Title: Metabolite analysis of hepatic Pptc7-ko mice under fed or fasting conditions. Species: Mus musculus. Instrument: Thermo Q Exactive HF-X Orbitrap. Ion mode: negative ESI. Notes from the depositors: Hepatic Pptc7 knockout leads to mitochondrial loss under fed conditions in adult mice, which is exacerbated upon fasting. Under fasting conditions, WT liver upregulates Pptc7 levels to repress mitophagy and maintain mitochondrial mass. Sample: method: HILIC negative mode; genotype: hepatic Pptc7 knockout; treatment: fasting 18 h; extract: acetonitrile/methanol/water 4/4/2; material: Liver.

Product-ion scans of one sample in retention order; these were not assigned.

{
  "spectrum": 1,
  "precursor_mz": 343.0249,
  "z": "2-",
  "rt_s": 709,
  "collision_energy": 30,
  "mz": [252.0394, 310.0450, 183.0173, 128.0346, 266.0551, 235.0128, 254.0548, 223.0125, 179.0458, 209.0331, 241.0055, 237.0283, 264.0394, 336.0009, 197.0563, 153.0663, 253.0431, 348.0009],
  "abundance": [100, 47, 28, 26, 23, 17, 10, 10, 9, 9, 9, 9, 9, 8, 8, 8, 7, 7]
}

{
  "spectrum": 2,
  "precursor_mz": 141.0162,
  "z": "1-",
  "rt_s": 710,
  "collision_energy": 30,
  "mz": [59.0129, 98.6983, 135.2802, 83.6309, 82.4752, 97.1505, 66.9103, 53.1609, 61.9166],
  "abundance": [100, 4, 4, 3, 3, 3, 3, 3, 3]
}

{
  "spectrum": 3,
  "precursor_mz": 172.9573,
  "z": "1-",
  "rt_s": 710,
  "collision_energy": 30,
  "mz": [154.9468, 172.9575],
  "abundance": [100, 14]
}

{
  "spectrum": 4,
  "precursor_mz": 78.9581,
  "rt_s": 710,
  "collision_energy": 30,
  "mz": [78.9581, 78.9127],
  "abundance": [100, 1]
}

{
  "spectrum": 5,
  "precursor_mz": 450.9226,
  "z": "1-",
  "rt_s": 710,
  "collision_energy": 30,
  "mz": [156.9902, 59.0128, 254.9068, 370.8686, 194.9396],
  "abundance": [100, 96, 3, 3, 3]
}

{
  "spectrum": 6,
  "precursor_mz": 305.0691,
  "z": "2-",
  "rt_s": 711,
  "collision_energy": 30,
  "mz": [143.0455, 128.0345, 272.0890, 254.0783, 210.0882, 179.0457, 74.0237, 146.0451, 160.0067, 197.0563, 99.0554, 175.0178, 86.0238, 169.0613, 153.0663, 105.9960, 185.0562, 167.0456],
  "abundance": [100, 79, 60, 35, 33, 33, 24, 11, 11, 11, 8, 8, 8, 8, 6, 6, 6, 6]
}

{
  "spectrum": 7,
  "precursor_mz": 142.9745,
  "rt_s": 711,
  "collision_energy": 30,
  "mz": [59.0128, 61.0170, 125.0601, 116.0243, 85.8854, 138.0618],
  "abundance": [100, 35, 30, 27, 23, 20]
}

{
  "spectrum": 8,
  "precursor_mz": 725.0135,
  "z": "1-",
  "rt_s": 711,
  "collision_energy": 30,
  "mz": [344.0326, 342.0170, 252.0394, 310.0451, 266.0552, 183.0173, 235.0127, 128.0345, 269.0008, 264.0396, 223.0128, 254.0549, 179.0459, 197.0564, 241.0056, 153.0663, 209.0330, 160.0070],
  "abundance": [100, 78, 55, 30, 10, 10, 9, 6, 4, 4, 4, 4, 3, 3, 3, 3, 2, 2]
}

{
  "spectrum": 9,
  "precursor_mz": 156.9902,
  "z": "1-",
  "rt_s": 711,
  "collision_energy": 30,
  "mz": [59.0129],
  "abundance": [100]
}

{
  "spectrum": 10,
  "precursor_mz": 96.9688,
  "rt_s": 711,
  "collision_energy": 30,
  "mz": [78.9581, 96.9687],
  "abundance": [100, 24]
}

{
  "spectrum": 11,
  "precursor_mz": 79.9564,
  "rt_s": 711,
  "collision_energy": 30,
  "mz": [79.9564, 80.0024],
  "abundance": [100, 1]
}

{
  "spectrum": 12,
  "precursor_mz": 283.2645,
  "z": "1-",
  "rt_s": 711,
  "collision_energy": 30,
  "mz": [283.2645, 282.9537],
  "abundance": [100, 1]
}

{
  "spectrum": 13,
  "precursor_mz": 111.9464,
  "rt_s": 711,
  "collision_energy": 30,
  "mz": [79.9564, 68.0005, 69.0085],
  "abundance": [100, 26, 20]
}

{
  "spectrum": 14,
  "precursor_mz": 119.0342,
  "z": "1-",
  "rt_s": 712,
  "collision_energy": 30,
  "mz": [94.0290, 108.0207, 113.9108, 86.1164],
  "abundance": [100, 40, 33, 32]
}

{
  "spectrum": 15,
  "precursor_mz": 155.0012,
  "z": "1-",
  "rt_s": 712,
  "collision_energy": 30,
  "mz": [59.0128],
  "abundance": [100]
}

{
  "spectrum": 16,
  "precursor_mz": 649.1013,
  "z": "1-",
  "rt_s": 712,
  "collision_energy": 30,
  "mz": [342.0171, 344.0327, 310.0450, 252.0394, 156.9902, 59.0128, 376.0052, 266.0550, 235.0125, 183.0174, 272.0890, 128.0346, 306.0773, 158.9884, 143.0455, 179.0459, 241.0052, 264.0398],
  "abundance": [100, 88, 36, 28, 12, 9, 5, 5, 5, 4, 4, 3, 3, 3, 3, 2, 2, 2]
}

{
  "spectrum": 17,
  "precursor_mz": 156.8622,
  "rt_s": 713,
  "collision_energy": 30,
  "mz": [59.0128],
  "abundance": [100]
}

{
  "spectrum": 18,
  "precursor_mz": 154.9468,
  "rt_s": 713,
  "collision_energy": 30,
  "mz": [59.0128, 154.9468],
  "abundance": [100, 21]
}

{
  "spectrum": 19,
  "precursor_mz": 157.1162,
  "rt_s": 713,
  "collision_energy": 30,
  "mz": [59.0128],
  "abundance": [100]
}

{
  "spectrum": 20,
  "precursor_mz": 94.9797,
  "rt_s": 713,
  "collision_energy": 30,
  "mz": [76.9691, 94.9797],
  "abundance": [100, 35]
}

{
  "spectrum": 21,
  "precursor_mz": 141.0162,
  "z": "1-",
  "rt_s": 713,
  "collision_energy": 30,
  "mz": [59.0128, 123.1570, 118.9374, 66.0488],
  "abundance": [100, 3, 3, 3]
}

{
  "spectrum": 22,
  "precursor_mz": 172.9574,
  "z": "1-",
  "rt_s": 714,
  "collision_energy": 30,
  "mz": [154.9468, 172.9575],
  "abundance": [100, 14]
}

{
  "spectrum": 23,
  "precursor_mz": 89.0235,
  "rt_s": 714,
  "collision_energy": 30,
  "mz": [89.0235, 71.0129, 87.0078, 73.8835],
  "abundance": [100, 3, 2, 1]
}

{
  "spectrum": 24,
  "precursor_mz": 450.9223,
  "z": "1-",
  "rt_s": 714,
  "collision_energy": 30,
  "mz": [156.9902, 59.0128],
  "abundance": [100, 100]
}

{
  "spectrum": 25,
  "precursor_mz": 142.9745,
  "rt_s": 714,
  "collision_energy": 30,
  "mz": [59.0128, 61.0170, 116.0243, 76.9314, 95.0348, 55.0254],
  "abundance": [100, 29, 28, 20, 18, 18]
}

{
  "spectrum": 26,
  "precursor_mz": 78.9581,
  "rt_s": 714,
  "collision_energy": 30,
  "mz": [78.9582, 78.9128, 79.0022, 79.0052],
  "abundance": [100, 1, 1, 1]
}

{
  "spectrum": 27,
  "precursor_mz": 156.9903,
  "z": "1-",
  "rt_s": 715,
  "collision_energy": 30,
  "mz": [59.0128],
  "abundance": [100]
}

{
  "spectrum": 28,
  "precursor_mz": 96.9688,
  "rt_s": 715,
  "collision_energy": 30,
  "mz": [78.9581, 96.9687],
  "abundance": [100, 25]
}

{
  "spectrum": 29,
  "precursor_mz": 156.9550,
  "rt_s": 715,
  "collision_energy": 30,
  "mz": [59.0128],
  "abundance": [100]
}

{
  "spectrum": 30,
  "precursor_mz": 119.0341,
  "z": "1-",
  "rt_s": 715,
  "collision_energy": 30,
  "mz": [115.9702, 51.4257, 67.9960, 75.8568, 109.6609],
  "abundance": [100, 99, 98, 97, 91]
}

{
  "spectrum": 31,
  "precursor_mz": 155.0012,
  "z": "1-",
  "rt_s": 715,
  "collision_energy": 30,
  "mz": [59.0128, 58.9835],
  "abundance": [100, 2]
}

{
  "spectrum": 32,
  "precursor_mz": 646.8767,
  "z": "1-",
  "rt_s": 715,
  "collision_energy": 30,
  "mz": [156.9904, 59.0128, 390.8397, 370.8402],
  "abundance": [100, 43, 3, 2]
}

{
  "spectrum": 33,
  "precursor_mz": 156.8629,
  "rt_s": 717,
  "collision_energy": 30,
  "mz": [59.0128],
  "abundance": [100]
}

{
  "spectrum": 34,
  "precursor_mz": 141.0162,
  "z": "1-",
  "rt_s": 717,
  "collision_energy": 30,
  "mz": [59.0128, 85.8894, 118.9357, 58.9765, 76.0140],
  "abundance": [100, 4, 4, 4, 3]
}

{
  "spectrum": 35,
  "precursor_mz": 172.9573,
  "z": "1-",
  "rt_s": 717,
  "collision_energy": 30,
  "mz": [154.9467, 172.9574],
  "abundance": [100, 15]
}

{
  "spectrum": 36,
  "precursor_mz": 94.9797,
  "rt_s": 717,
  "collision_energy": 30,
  "mz": [76.9691, 94.9797, 76.9255],
  "abundance": [100, 37, 2]
}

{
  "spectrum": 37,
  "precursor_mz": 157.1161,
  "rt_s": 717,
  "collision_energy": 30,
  "mz": [59.0128],
  "abundance": [100]
}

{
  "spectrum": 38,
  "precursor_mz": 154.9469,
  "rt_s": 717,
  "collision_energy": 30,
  "mz": [59.0128, 154.9467],
  "abundance": [100, 23]
}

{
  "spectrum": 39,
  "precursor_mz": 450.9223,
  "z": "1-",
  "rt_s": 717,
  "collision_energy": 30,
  "mz": [59.0128, 156.9902, 254.9068],
  "abundance": [100, 100, 2]
}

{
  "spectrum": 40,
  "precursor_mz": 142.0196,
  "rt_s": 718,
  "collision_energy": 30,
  "mz": [59.0128, 60.0161, 53.0361],
  "abundance": [100, 78, 5]
}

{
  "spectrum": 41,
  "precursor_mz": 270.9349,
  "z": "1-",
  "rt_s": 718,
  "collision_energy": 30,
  "mz": [154.9468, 172.9575, 252.8702],
  "abundance": [100, 96, 13]
}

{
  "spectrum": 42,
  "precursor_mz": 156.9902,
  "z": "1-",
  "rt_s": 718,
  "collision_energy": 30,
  "mz": [59.0128],
  "abundance": [100]
}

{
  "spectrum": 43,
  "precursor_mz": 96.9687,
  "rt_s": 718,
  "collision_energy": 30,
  "mz": [78.9581, 96.9687],
  "abundance": [100, 24]
}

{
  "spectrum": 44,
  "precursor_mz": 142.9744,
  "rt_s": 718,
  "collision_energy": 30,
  "mz": [59.0128, 116.0246, 61.0170, 89.0137, 61.9699, 113.8892, 80.0542, 60.9031, 83.9045],
  "abundance": [100, 42, 21, 20, 20, 20, 17, 16, 16]
}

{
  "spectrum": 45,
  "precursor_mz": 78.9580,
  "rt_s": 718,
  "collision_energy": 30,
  "mz": [78.9581, 78.9127, 79.0022, 79.0052],
  "abundance": [100, 3, 2, 1]
}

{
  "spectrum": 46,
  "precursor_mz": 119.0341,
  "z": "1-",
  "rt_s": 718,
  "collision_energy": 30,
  "mz": [94.0290, 63.0847, 95.7068, 69.7377, 90.5169, 74.1439],
  "abundance": [100, 41, 41, 40, 40, 38]
}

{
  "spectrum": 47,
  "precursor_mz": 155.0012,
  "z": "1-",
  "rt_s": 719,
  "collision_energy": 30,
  "mz": [59.0128, 58.9835],
  "abundance": [100, 3]
}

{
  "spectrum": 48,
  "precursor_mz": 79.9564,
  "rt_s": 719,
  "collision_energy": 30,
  "mz": [79.9564, 79.9101, 80.0041, 80.0010],
  "abundance": [100, 2, 1, 1]
}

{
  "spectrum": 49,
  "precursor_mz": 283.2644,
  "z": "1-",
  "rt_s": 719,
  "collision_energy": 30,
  "mz": [283.2646, 282.9565],
  "abundance": [100, 1]
}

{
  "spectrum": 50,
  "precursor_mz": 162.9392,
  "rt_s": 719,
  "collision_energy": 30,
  "mz": [61.9874, 118.9917],
  "abundance": [100, 3]
}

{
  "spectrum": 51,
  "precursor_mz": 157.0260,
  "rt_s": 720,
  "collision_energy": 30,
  "mz": [59.0128],
  "abundance": [100]
}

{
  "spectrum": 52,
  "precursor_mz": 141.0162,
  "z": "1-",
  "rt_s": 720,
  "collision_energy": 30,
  "mz": [59.0128, 74.4889, 98.7847, 121.7360, 139.2800, 57.1096, 123.9469, 56.7417, 136.4860],
  "abundance": [100, 4, 3, 3, 3, 3, 3, 3, 3]
}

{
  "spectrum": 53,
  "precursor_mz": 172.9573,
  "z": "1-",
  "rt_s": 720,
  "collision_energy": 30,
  "mz": [154.9468, 172.9575],
  "abundance": [100, 14]
}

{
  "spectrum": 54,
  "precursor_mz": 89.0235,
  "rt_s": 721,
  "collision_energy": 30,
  "mz": [89.0235, 71.0129, 87.0078, 81.0976],
  "abundance": [100, 2, 2, 1]
}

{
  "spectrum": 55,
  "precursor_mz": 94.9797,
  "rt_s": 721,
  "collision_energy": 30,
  "mz": [76.9691, 94.9797],
  "abundance": [100, 34]
}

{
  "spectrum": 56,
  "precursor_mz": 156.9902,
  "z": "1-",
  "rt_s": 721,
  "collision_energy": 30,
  "mz": [59.0128],
  "abundance": [100]
}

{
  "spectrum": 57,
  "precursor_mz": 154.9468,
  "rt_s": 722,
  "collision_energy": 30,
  "mz": [59.0129, 154.9467],
  "abundance": [100, 18]
}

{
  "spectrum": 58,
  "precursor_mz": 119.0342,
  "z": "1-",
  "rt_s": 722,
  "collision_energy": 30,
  "mz": [85.8825, 94.0290, 91.0545, 99.8770, 107.9573, 50.0206, 84.1001],
  "abundance": [100, 99, 85, 80, 79, 78, 67]
}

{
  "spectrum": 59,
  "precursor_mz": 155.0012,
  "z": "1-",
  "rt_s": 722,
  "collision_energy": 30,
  "mz": [59.0128],
  "abundance": [100]
}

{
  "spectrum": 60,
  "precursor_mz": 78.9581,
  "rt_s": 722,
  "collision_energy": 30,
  "mz": [78.9582, 79.0029, 78.9120],
  "abundance": [100, 1, 1]
}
